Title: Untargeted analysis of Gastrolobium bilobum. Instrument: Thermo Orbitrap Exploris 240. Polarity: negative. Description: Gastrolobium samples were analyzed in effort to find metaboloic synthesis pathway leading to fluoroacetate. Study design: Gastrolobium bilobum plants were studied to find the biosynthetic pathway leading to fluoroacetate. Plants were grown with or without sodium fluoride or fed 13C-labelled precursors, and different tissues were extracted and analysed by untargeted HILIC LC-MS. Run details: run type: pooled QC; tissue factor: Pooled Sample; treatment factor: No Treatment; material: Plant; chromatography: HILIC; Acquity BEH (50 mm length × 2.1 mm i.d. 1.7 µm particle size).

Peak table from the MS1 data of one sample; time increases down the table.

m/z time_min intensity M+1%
549.1384 2.13 3.3e5 -
274.9726 2.13 2.0e5 -
339.0371 2.13 1.7e5 -
186.9342 2.13 1.4e5 -
325.1004 2.13 8.9e4 -
393.0628 2.13 8.7e4 -
193.0253 2.13 7.2e4 -
527.1563 2.13 4.0e5 -
289.0403 2.13 3.2e5 -
157.9314 2.13 1.4e5 -
118.0509 2.13 1.3e5 -
143.9520 2.13 1.3e5 -
291.0696 2.13 1.1e5 -
309.0687 2.13 8.0e4 -
188.9416 2.14 2.9e5 17
115.0149 2.14 2.3e5 -
158.0207 2.14 2.1e5 -
175.9418 2.14 1.1e5 -
307.1008 2.14 4.7e5 -
176.0445 2.14 2.4e5 -
425.0759 2.14 2.1e5 -
144.9235 2.14 1.3e5 -
339.0825 2.14 1.3e5 -
72.0092 2.14 1.2e5 -
359.0434 2.14 9.1e4 -
160.0252 2.14 7.4e4 -
365.0659 2.14 1.9e5 -
111.0088 2.14 1.6e5 -
193.0353 2.14 1.3e5 -
115.0037 2.14 1.1e5 -
227.0568 2.14 1.4e5 -
100.9336 2.14 1.1e5 -
150.0489 2.14 8.2e4 -
103.0037 2.14 5.8e4 -
493.0735 2.15 9.6e4 -
192.0537 2.15 8.1e4 -
186.9815 2.15 8.0e4 -
129.0193 2.15 4.7e5 -
297.0316 2.15 3.6e5 -
114.0197 2.15 1.8e5 -
161.0455 2.15 1.0e5 -
72.9931 2.15 6.3e4 -
85.0296 2.15 6.2e4 -
404.0277 2.15 1.7e5 -
301.0557 2.15 1.6e5 -
397.0702 2.15 1.4e5 -
227.0606 2.15 1.1e5 -
148.0333 2.15 1.1e5 -
449.0721 2.15 1.3e5 -
483.1180 2.15 8.3e4 -
149.0559 2.15 7.0e4 -
353.0692 2.16 3.9e5 -
363.0245 2.16 3.1e5 -
439.1171 2.16 2.7e5 -
317.9797 2.16 1.2e5 -
281.9860 2.16 1.1e5 -
239.0653 2.16 1.0e5 -
339.9615 2.16 9.9e4 -
517.0595 2.16 8.1e4 -
388.0214 2.16 6.9e4 -
317.0098 2.16 6.4e4 -
193.0600 2.16 4.7e5 -
345.0917 2.16 1.8e5 -
324.1131 2.16 1.4e5 -
99.0088 2.16 8.8e4 -
189.0404 2.16 7.6e4 -
363.0523 2.16 5.7e4 -
273.0205 2.16 5.4e4 -
216.0238 2.16 1.6e5 -
322.0632 2.16 2.2e5 -
349.0364 2.16 1.3e5 -
230.9411 2.16 8.2e4 -
300.0814 2.17 4.6e5 18
376.0555 2.17 2.5e5 -
332.0187 2.17 1.7e5 -
218.0671 2.17 5.1e4 -
357.1039 2.17 3.3e5 -
174.0884 2.17 2.6e5 -
344.0822 2.17 1.1e5 -
221.0668 2.17 8.6e4 -
315.0811 2.17 6.0e5 16
128.0353 2.17 4.0e5 -
286.9740 2.17 3.1e5 -
337.0631 2.17 2.6e5 -
355.0460 2.17 2.3e5 -
401.1301 2.17 2.3e5 -
214.0332 2.17 2.2e5 -
341.1089 2.17 2.1e5 -
180.9813 2.17 1.8e5 -
102.0560 2.17 1.6e5 -
360.0911 2.17 1.5e5 -
325.0777 2.17 1.3e5 -
236.0152 2.17 1.1e5 -
231.0233 2.17 8.7e4 -
255.0551 2.17 6.4e4 -
321.1420 2.17 6.2e4 -
196.0543 2.17 5.4e4 -
267.9528 2.17 1.3e5 -
431.0918 2.17 1.2e5 -
327.0933 2.17 1.1e5 -
347.0187 2.17 9.0e4 -
366.1517 2.17 8.5e4 -
359.0448 2.17 8.0e4 -
131.0826 2.17 6.1e4 -
237.0617 2.18 2.5e5 -
93.0206 2.18 1.5e5 -
66.0098 2.18 1.1e5 -
391.8710 2.18 1.1e5 -
306.0525 2.18 8.1e4 -
79.0176 2.18 7.0e4 -
331.9842 2.18 5.2e5 21
311.1097 2.18 3.1e5 -
215.0326 2.18 2.0e5 -
191.0409 2.18 6.7e4 -
293.0490 2.18 1.9e5 -
242.0519 2.18 1.6e5 -
217.0299 2.18 7.8e4 -
129.9364 2.18 7.1e4 -
267.0211 2.18 1.8e5 -
216.0238 2.19 1.2e5 -
290.9812 2.19 6.5e4 -
91.0000 2.19 3.9e5 -
345.0916 2.19 1.7e5 -
335.0085 2.19 7.9e4 -
82.9719 2.19 5.5e4 -
273.9787 2.19 1.5e5 -
230.9711 2.19 9.1e4 -
80.0016 2.19 6.3e4 -
132.8678 2.19 3.7e5 -
252.0546 2.19 5.8e4 -
461.1512 2.20 2.4e5 -
269.0879 2.20 1.5e5 -
332.0836 2.20 1.2e5 -
236.8305 2.20 5.1e4 -
455.1022 2.20 6.5e4 -
533.1725 2.20 1.5e5 -
377.0855 2.20 6.0e4 -
387.1145 2.20 2.8e5 -
404.1047 2.20 1.5e5 -
182.9988 2.20 9.1e4 -
379.0855 2.20 6.7e4 -
128.9596 2.20 6.4e4 -
194.9885 2.21 6.8e4 -
201.1358 2.21 6.5e4 -
68.9958 2.21 1.5e5 -
547.1875 2.21 1.2e5 -
418.1204 2.21 1.3e5 -
305.0126 2.21 1.2e5 -
469.1178 2.21 7.6e4 -
355.1247 2.21 5.8e4 -
190.8883 2.21 6.6e4 -
429.9691 2.22 5.9e4 -
173.9262 2.22 9.7e4 -
390.8704 2.22 3.4e5 -
398.0316 2.22 7.4e4 -
408.8808 2.22 7.3e4 -
291.0471 2.22 6.8e4 -
231.9434 2.22 6.2e4 -
470.9720 2.22 5.9e4 -
254.0518 2.22 6.2e5 8
454.1203 2.22 5.5e5 21
525.1211 2.22 5.4e5 17
330.0443 2.22 5.1e5 13
158.0459 2.22 2.6e5 -
547.1028 2.22 1.6e5 -
361.9817 2.22 1.2e5 -
325.0526 2.22 1.1e5 -
231.9470 2.22 1.1e5 -
356.9793 2.22 1.0e5 -
218.0670 2.22 9.5e4 -
292.0052 2.22 6.6e4 -
360.0341 2.22 5.7e4 -
141.9364 2.22 5.2e4 -
202.0358 2.23 2.2e5 -
362.8754 2.23 1.7e5 30
248.9218 2.23 1.6e5 -
352.0263 2.23 8.2e4 -
306.0524 2.23 6.4e4 -
240.8709 2.23 5.6e4 -
299.9192 2.23 3.8e5 16
243.0180 2.23 2.2e5 -
476.1017 2.23 7.1e4 -
317.0549 2.23 4.5e5 11
68.9959 2.23 1.8e5 -
227.0543 2.23 8.4e4 -
347.0343 2.23 6.8e4 -
406.1202 2.23 2.4e5 17
535.1880 2.23 1.6e5 38
457.1177 2.24 1.2e5 -
343.1246 2.24 1.1e5 -
180.9731 2.24 7.7e4 -
405.1015 2.24 3.2e5 26
389.1301 2.24 2.3e5 -
379.1013 2.24 1.9e5 -
328.9039 2.24 6.2e4 -
381.0987 2.24 5.5e4 -
259.0436 2.24 5.2e5 12
168.9894 2.24 7.3e4 -
225.0494 2.24 5.2e4 -
327.0310 2.24 1.6e5 -
68.9958 2.24 1.3e5 -
326.9034 2.24 9.1e4 -
250.0181 2.25 6.6e4 -
288.9546 2.25 1.4e5 -
403.0472 2.25 1.1e5 -
182.9987 2.25 1.2e5 -
459.1355 2.25 1.1e5 -
82.9719 2.25 6.3e4 -
352.0497 2.25 6.2e4 -
335.0597 2.25 4.8e5 -
363.8759 2.25 5.7e4 -
330.0678 2.25 5.5e4 -
404.1048 2.25 1.6e5 -
533.1725 2.25 9.1e4 -
366.9971 2.25 7.5e4 -
394.8907 2.25 6.2e4 -
387.1145 2.26 2.2e5 -
377.0855 2.26 9.5e4 -
455.1018 2.26 8.0e4 -
341.1089 2.26 5.3e4 -
233.0282 2.26 5.4e4 -
187.1200 2.26 1.9e5 -
547.1877 2.26 8.9e4 -
418.1203 2.26 1.9e5 -
401.1300 2.26 1.4e5 -
164.0718 2.26 1.2e5 -
258.9159 2.26 1.1e5 -
129.9758 2.26 7.8e4 -
469.1178 2.26 7.6e4 -
367.9065 2.26 7.5e4 -
355.1249 2.26 5.2e4 -
146.9660 2.27 3.8e5 -
68.9959 2.27 1.2e5 -
391.1011 2.27 7.6e4 -
228.9793 2.27 5.6e4 -
260.9163 2.27 5.5e4 -
197.9632 2.27 1.8e5 -
248.9604 2.27 1.2e5 -
98.9068 2.27 9.3e4 -
210.8841 2.27 6.1e4 -
290.9523 2.27 9.2e4 -
226.9964 2.27 8.7e4 -
200.0176 2.27 5.8e4 -
163.9857 2.28 5.3e4 -
305.0491 2.28 6.5e5 10
182.9992 2.28 1.2e5 -
355.0459 2.28 2.1e5 -
324.0938 2.28 1.6e5 -
68.9959 2.28 1.1e5 -
349.0365 2.28 6.1e4 -
349.9660 2.28 5.8e4 -
273.9710 2.28 5.3e4 -
164.9570 2.28 1.6e5 -
357.1039 2.28 1.6e5 -
203.9367 2.28 9.9e4 -
325.0777 2.28 9.6e4 -
272.9581 2.28 8.6e4 -
79.0176 2.28 5.4e4 -
341.1091 2.28 5.3e4 -
233.9298 2.29 5.0e5 -
362.8754 2.29 4.1e5 -
251.9891 2.29 1.4e5 -
267.9529 2.29 1.1e5 -
371.1196 2.29 5.4e4 -
390.8703 2.29 3.7e5 37
176.9360 2.29 3.0e5 -
210.9626 2.29 2.8e5 -
230.0069 2.29 2.3e5 -
216.9285 2.29 2.3e5 -
412.8824 2.29 1.8e5 -
237.8977 2.29 1.7e5 -
196.8945 2.29 1.4e5 -
196.9761 2.29 1.2e5 -
159.9652 2.29 1.1e5 -
227.0597 2.29 8.5e4 -
434.8645 2.29 8.5e4 -
143.9520 2.29 7.7e4 -
175.9418 2.29 7.4e4 -
233.1506 2.29 7.0e4 -
155.8742 2.29 6.4e4 -
230.9914 2.29 6.4e4 -
331.9842 2.29 4.8e5 18
314.9055 2.29 2.8e5 -
188.9415 2.29 2.4e5 -
292.9235 2.29 2.3e5 -
209.0304 2.29 1.4e5 -
207.0146 2.29 1.3e5 -
173.0091 2.29 1.2e5 -
260.9593 2.29 1.2e5 -
263.0174 2.29 1.2e5 -
142.9751 2.29 1.0e5 -
157.9314 2.29 9.6e4 -
336.8876 2.29 9.5e4 -
200.9863 2.29 9.5e4 -
175.0612 2.29 9.4e4 -
408.8810 2.29 7.4e4 -
159.8868 2.29 6.6e4 -
444.8197 2.29 6.4e4 -
236.8303 2.29 5.7e4 -
136.8631 2.29 4.1e5 -
135.0299 2.29 1.3e5 -
363.8761 2.29 1.2e5 -
305.8852 2.29 8.2e4 -
111.0087 2.29 8.1e4 -
220.9624 2.29 7.5e4 -
189.9403 2.29 7.0e4 -
317.0103 2.29 6.1e4 -
224.8036 2.29 5.4e4 -
234.7613 2.29 5.3e4 -
248.9218 2.30 1.7e5 -
185.9473 2.30 1.1e5 -
186.9341 2.30 1.0e5 -
255.0552 2.30 9.0e4 -
316.8533 2.30 5.4e4 -
249.9422 2.30 1.5e5 -
218.9653 2.30 1.5e5 -
346.9784 2.30 1.4e5 -
138.8602 2.30 7.3e4 -
364.8748 2.30 6.7e4 -
360.8809 2.30 5.8e4 -
228.9793 2.30 5.7e4 -
146.0347 2.30 6.4e4 -
284.9160 2.30 7.4e4 -
198.8947 2.30 6.3e4 -
227.0328 2.31 5.3e4 -
294.8714 2.31 7.6e4 -
242.8999 2.31 5.5e4 -
146.9659 2.32 1.5e5 -
264.8819 2.32 7.0e4 -
332.8694 2.32 5.4e4 -
333.0594 2.32 6.7e4 -
197.9632 2.32 6.0e4 -
252.0391 2.32 7.3e4 -
190.8424 2.32 6.5e4 -
274.0213 2.32 5.5e4 -
96.0203 2.32 5.1e4 -
346.1258 2.33 6.7e4 -
191.0473 2.33 6.2e4 -
255.9874 2.33 1.3e5 -
326.9036 2.33 5.3e4 -
89.0244 2.33 6.1e5 -
276.0337 2.33 2.5e5 -
222.0496 2.33 1.1e5 -
191.0447 2.33 9.4e4 -
203.0197 2.33 8.6e4 -
253.9870 2.33 8.0e4 -
161.0455 2.33 6.6e4 -
273.0203 2.34 6.2e4 -
228.0643 2.34 7.1e4 -
253.9583 2.34 6.4e4 -
131.0462 2.34 1.1e5 -
251.9607 2.34 8.8e4 -
99.0088 2.34 6.2e4 -
271.0814 2.34 1.3e5 -
273.0292 2.34 7.4e4 -
365.1679 2.34 6.9e4 -
105.0193 2.34 6.1e4 -
405.1016 2.34 5.8e4 -
183.0031 2.34 5.7e4 -
241.0919 2.35 4.1e5 9
347.2161 2.35 2.1e5 -
567.3332 2.35 1.4e5 -
393.2216 2.35 1.4e5 -
163.0612 2.35 1.2e5 -
369.1980 2.35 1.0e5 -
174.1015 2.35 9.0e4 -
293.0635 2.35 7.7e4 -
445.1931 2.35 7.1e4 -
131.0826 2.35 4.3e5 -
149.0455 2.35 3.8e5 -
75.0087 2.35 1.8e5 -
319.0348 2.35 1.6e5 -
219.1099 2.35 1.1e5 -
449.1415 2.35 7.5e4 -
415.2038 2.35 6.5e4 -
447.1406 2.35 5.6e4 -
156.0778 2.35 5.5e4 -
233.0280 2.35 5.3e4 -
323.0306 2.35 5.1e4 -
259.0435 2.35 5.0e5 -
309.0794 2.35 8.8e4 -
387.0222 2.35 6.7e4 -
389.0226 2.35 6.0e4 -
219.0147 2.35 5.5e4 -
68.9960 2.35 1.3e5 -
321.0350 2.35 1.3e5 -
275.0296 2.35 9.0e4 -
129.9758 2.36 9.2e4 -
227.0556 2.36 7.1e4 -
335.8910 2.37 6.8e4 -
187.8888 2.37 5.4e4 -
87.0087 2.37 1.4e5 -
239.9031 2.37 7.2e4 -
225.8973 2.37 5.4e4 -
340.8598 2.37 6.1e5 -
235.9261 2.37 3.0e5 -
130.9397 2.37 1.4e5 -
150.9345 2.37 1.2e5 -
488.7885 2.37 1.1e5 -
190.8884 2.37 9.7e4 -
